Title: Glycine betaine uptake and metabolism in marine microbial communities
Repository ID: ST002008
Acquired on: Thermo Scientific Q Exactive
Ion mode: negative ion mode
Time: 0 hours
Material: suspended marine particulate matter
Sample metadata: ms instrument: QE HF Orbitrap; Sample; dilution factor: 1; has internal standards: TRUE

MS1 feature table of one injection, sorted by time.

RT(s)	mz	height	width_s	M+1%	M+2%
576	113.0233	5.3e4	9	-	-
576	206.8221	4.6e4	9	-	-
577	107.0240	9.9e4	25	-	-
577	172.0277	5.5e4	15	-	-
577	116.0244	4.8e4	13	-	-
577	208.9345	3.8e4	8	-	-
578	171.0657	5.3e5	11	13	-
578	60.9830	4.5e5	7	-	-
578	60.8696	2.0e5	6	-	-
579	174.8280	4.1e4	6	-	-
580	130.9243	6.9e4	44	-	-
580	132.9213	6.1e4	16	-	-
580	162.0665	5.7e4	16	-	-
580	193.0501	4.9e4	18	-	-
580	137.0347	4.5e4	20	-	-
580	201.0774	3.1e4	8	-	-
581	160.8413	4.2e4	4	-	-
581	125.8989	4.2e4	13	-	-
582	97.9720	1.4e5	46	-	-
582	135.0441	5.6e4	9	-	-
582	102.0549	5.1e4	8	-	-
582	105.0182	3.8e4	8	-	-
583	179.0343	5.7e4	12	-	-
584	197.9727	1.1e5	13	-	-
584	328.4845	4.0e4	9	-	-
586	134.8940	6.6e5	5	-	-
586	142.9720	2.2e5	18	-	-
586	87.9715	2.0e5	13	-	-
586	144.9691	7.4e4	13	-	-
587	140.9749	2.1e5	13	-	-
587	112.9845	2.1e5	45	-	-
588	193.9786	1.7e5	13	-	-
588	108.9187	5.4e4	6	-	-
588	69.0082	3.8e4	7	-	-
589	244.0827	5.1e5	11	13	-
589	187.0970	3.3e5	12	17	-
589	74.9390	2.0e5	23	-	-
589	96.9764	9.0e4	13	-	-
589	228.8656	7.6e4	28	-	-
589	284.2681	5.4e4	6	-	-
589	125.9454	5.3e4	22	-	-
589	303.9799	4.3e4	11	-	-
590	126.9026	3.0e5	45	-	-
590	195.9756	1.8e5	16	-	-
590	89.9685	1.0e5	21	-	-
591	98.9729	1.2e5	36	-	-
591	148.8905	7.1e4	18	-	-
591	152.8712	5.9e4	9	-	-
592	177.0774	4.5e4	8	-	-
593	148.8629	4.9e5	8	-	-
593	88.0028	2.2e5	32	-	-
593	128.8996	2.1e5	43	-	-
593	92.9588	2.1e5	41	-	-
593	162.8383	6.3e4	7	-	-
593	152.0015	4.0e4	13	-	-
594	112.9981	2.4e5	58	-	-
594	108.9363	1.8e5	26	-	-
594	202.8279	1.3e5	4	-	-
594	101.0231	1.2e5	7	-	-
594	113.9228	7.6e4	7	-	-
594	137.9396	6.7e4	13	-	-
595	110.9249	5.4e5	61	13	79
595	166.0363	3.2e5	9	-	-
595	61.0169	2.1e5	12	-	-
595	262.7842	2.0e5	5	-	-
595	204.8249	1.7e5	5	-	-
595	150.8860	1.5e5	6	-	-
595	61.0050	1.4e5	3	-	-
595	264.7814	1.4e5	4	-	-
595	206.8220	1.3e5	3	-	-
595	61.9911	1.2e5	12	-	-
595	94.9559	1.2e5	6	-	-
596	159.9047	2.3e5	5	-	-
596	152.8828	9.3e4	4	-	-
597	136.8621	3.4e5	67	-	-
597	164.8388	1.9e5	4	-	-
597	162.8418	1.9e5	5	-	-
597	60.9777	1.1e5	8	-	-
597	170.9131	9.7e4	5	-	-
597	166.8347	7.8e4	7	-	-
598	170.8326	3.9e5	6	-	-
598	184.0068	3.5e5	69	-	-
598	171.8308	2.7e5	5	-	-
598	172.8296	2.3e5	4	-	-
598	168.8356	2.3e5	6	-	-
598	257.9393	2.0e5	14	-	-
598	215.0740	1.6e5	26	-	-
598	195.8105	1.4e5	5	-	-
598	197.8076	1.4e5	5	-	-
599	169.8332	5.5e5	7	-	-
599	167.8360	5.0e5	5	-	-
599	87.0076	2.3e5	18	-	-
599	256.2365	1.5e5	21	-	-
600	60.8696	6.7e5	8	-	-
600	210.0592	1.9e5	24	-	-
601	253.0931	5.4e5	10	-	-
601	227.9865	1.3e5	10	-	-
601	214.0767	8.8e4	7	-	-
602	154.0172	6.2e5	14	-	-
602	61.0271	2.8e5	21	-	-
